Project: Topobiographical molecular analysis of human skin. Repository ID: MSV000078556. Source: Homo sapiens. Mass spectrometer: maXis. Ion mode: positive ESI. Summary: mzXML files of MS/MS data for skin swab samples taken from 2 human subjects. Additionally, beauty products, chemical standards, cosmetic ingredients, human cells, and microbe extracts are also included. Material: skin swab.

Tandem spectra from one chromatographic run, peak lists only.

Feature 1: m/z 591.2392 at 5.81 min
105.033 13
107.088 4
125.093 4
149.137 5
163.073 10
195.117 6
243.166 4
245.082 4
265.101 4
281.146 4
307.093 100
308.098 20
308.134 4
365.127 7
387.706 4
389.265 4
582.922 4
589.407 9

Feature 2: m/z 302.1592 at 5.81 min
93.071 7
105.033 29
111.079 7
111.119 8
149.135 7
160.989 8
163.075 100
164.081 20
190.170 7
199.106 6
247.210 7
265.220 19
267.195 7
269.198 7
273.215 8
283.173 7
285.023 7
285.100 7

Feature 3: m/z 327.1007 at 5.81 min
96.091 57
109.102 59
125.093 59
152.060 52
153.091 55
163.156 52
164.079 52
181.122 55
184.102 48
207.176 64
228.744 50
247.206 100
254.287 59
286.270 59
293.212 57
307.182 55
307.258 80
310.046 52

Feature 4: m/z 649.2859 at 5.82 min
184.074 7
184.110 4
287.202 5
291.205 4
307.105 4
321.136 4
325.174 4
337.105 100
338.111 22
339.112 8
365.135 38
366.141 12
411.187 4
458.704 4
618.852 4
627.443 4
646.741 5
647.331 6

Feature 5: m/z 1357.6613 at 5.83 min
105.067 27
184.078 26
271.146 34
615.322 25
735.380 36
877.407 25
1057.451 42
1117.474 44
1118.464 39
1177.500 82
1178.503 29
1237.519 100
1238.533 33
1239.527 36
1297.543 97
1298.548 57
1299.551 29
1300.587 36

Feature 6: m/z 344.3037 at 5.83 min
95.049 10
105.034 62
106.038 18
163.075 100
164.081 25
186.120 9
244.147 7
247.170 6
278.147 6
283.157 7
283.262 28
293.180 6
298.275 7
299.677 6
310.172 7
326.269 11
327.185 6
342.355 8

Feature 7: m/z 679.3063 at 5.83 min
105.035 8
106.034 4
141.070 4
160.130 4
231.125 4
319.126 4
337.104 41
338.109 10
354.182 4
365.135 100
365.213 4
366.139 26
368.261 4
398.204 4
508.761 4
582.784 4
677.402 6
677.445 7

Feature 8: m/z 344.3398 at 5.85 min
88.078 8
104.866 8
105.035 67
123.049 10
141.093 7
163.075 100
164.079 23
179.153 9
185.010 8
209.158 7
215.027 7
283.264 21
284.266 18
285.269 7
294.131 9
300.917 8
305.129 8
327.187 8

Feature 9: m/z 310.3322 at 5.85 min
95.086 52
97.103 57
108.971 52
120.022 50
136.119 52
137.095 50
163.107 57
216.970 52
219.217 52
247.204 100
268.272 52
271.267 55
280.301 82
281.308 75
291.094 55
291.134 61
293.218 82
294.218 52

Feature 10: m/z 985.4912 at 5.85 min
105.071 100
117.068 64
129.069 64
145.096 64
169.105 62
219.119 66
235.190 78
247.143 66
363.229 67
364.233 83
423.249 72
445.234 72
505.246 62
565.280 76
566.269 62
625.307 79
671.445 71
981.477 86

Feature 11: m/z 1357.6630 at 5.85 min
258.136 28
435.266 29
736.380 36
817.392 23
937.426 26
1118.501 26
1177.502 89
1178.506 36
1179.535 53
1237.531 69
1238.531 29
1239.535 34
1297.555 100
1298.553 73
1299.520 40
1299.567 33
1353.620 34
1355.607 22

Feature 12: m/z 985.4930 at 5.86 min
117.070 100
125.102 50
129.070 69
131.082 69
143.086 50
207.128 57
223.151 81
224.104 59
275.201 53
303.210 69
363.235 64
603.319 71
604.331 72
625.302 60
685.308 62
905.412 50
925.418 66
982.462 59

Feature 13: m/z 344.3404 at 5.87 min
105.033 34
106.037 5
163.076 100
164.080 15
165.128 6
166.087 6
191.089 5
211.170 5
234.042 5
234.149 5
282.247 5
283.026 5
283.262 15
310.217 5
311.220 5
316.952 5
322.159 5
324.250 6

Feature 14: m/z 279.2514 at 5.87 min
95.085 89
109.103 95
121.102 93
123.116 94
135.115 70
137.131 100
151.147 44
159.116 55
163.110 43
173.134 44
188.151 61
191.144 50
195.138 81
209.158 36
223.170 45
224.170 39
261.220 42
277.216 43

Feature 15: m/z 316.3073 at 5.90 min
97.095 4
105.034 14
106.038 4
106.086 100
107.091 13
149.060 75
150.065 8
151.062 4
163.031 4
174.143 5
211.861 4
255.232 30
256.235 13
279.233 6
280.236 4
298.276 22
299.269 5
314.340 10

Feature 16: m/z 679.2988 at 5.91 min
151.000 4
283.254 4
317.176 12
335.156 4
335.190 13
337.104 100
337.196 5
338.109 23
338.262 8
339.111 4
353.199 5
362.131 6
365.136 89
366.138 24
367.134 5
474.933 4
506.776 4
677.330 13

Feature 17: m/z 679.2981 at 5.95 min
163.077 4
208.082 3
287.273 3
335.216 5
337.106 100
338.107 30
339.111 5
343.190 3
365.136 81
366.140 23
367.144 4
508.765 3
645.414 3
677.422 3

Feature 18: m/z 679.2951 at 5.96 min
221.139 5
272.736 5
335.209 7
337.105 92
338.109 30
339.108 12
351.687 6
363.003 5
365.136 100
366.141 27
367.133 7
377.197 6
503.345 5
526.702 5
582.357 5
643.422 7
676.405 7
677.398 5

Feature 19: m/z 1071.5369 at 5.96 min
129.069 52
143.084 91
195.114 63
197.133 95
231.116 52
275.173 54
389.246 64
449.266 64
531.255 70
711.321 55
712.344 57
891.392 100
951.434 51
990.451 51
1012.444 58
1066.544 64
1067.512 61
1068.515 57

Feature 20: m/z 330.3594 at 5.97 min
105.033 9
113.098 4
149.060 100
150.063 9
231.231 5
253.214 7
268.290 4
282.318 5
294.317 6
296.256 4
312.326 51
313.332 8

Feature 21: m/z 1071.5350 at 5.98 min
157.105 58
180.089 73
193.098 61
199.147 56
207.118 78
219.120 63
295.168 63
355.148 69
389.244 92
509.293 86
591.292 59
651.307 69
711.334 63
771.375 81
831.372 66
891.400 100
951.443 68
1067.493 58

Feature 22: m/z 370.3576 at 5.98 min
88.072 54
106.086 100
121.102 46
125.093 46
149.135 48
161.133 46
163.072 59
206.993 48
259.161 52
309.241 54
309.279 80
310.284 72
311.294 50
353.191 61
353.265 96
357.189 52
368.148 78
368.383 50

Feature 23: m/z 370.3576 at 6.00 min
95.085 45
123.124 49
128.056 45
153.090 49
163.069 47
177.091 45
189.159 49
193.156 51
198.890 45
207.171 45
253.208 64
285.147 47
307.259 51
309.279 100
310.309 47
353.124 55
354.338 62
368.288 60

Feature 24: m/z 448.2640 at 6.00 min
105.033 42
106.040 5
125.099 5
131.087 5
143.010 5
143.093 6
149.058 27
153.092 6
161.007 5
163.076 100
164.078 13
166.100 5
201.159 7
251.130 5
385.146 5
386.161 5
387.224 5
431.215 6

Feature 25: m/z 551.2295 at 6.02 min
103.074 4
105.034 47
106.037 7
141.140 4
142.941 5
149.059 100
150.063 16
163.077 6
164.082 6
193.086 66
194.086 9
209.124 4
237.146 5
341.099 18
342.114 7
351.139 9
385.125 7
488.992 4

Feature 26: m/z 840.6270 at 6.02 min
122.067 34
133.084 44
176.098 38
211.089 32
224.148 35
233.191 45
310.859 36
320.146 35
339.149 34
451.321 31
467.772 36
506.593 34
693.243 32
823.544 100
824.537 49
825.513 35
838.341 32
838.540 40

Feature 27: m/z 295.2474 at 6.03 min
91.055 21
95.086 18
107.087 23
121.100 25
131.087 13
133.103 15
135.117 33
149.131 27
151.115 12
161.132 15
177.126 23
179.144 100
180.145 14
221.156 14
235.170 18
259.208 17
277.216 70
278.224 22

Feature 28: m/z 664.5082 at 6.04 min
97.068 23
147.080 32
163.075 40
237.128 27
339.245 31
362.128 24
365.137 100
366.146 24
367.171 24
369.128 26
376.733 24
441.346 33
487.237 25
493.257 35
494.256 33
627.404 26
647.448 70
648.426 30

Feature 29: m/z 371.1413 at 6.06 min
105.034 79
106.036 9
150.983 4
163.075 100
164.077 13
209.024 4
235.004 4
244.019 5
253.017 5
283.263 14
293.036 5
295.040 6
309.095 4
310.103 7
313.058 6
353.305 3
369.118 4
369.310 3

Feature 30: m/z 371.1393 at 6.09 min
102.055 7
105.034 100
106.037 9
123.051 4
163.075 50
164.078 10
181.013 5
237.004 5
239.005 5
284.272 5
309.092 9
310.104 6
339.031 4
353.265 9
354.270 4
368.148 6
369.118 9
369.133 6
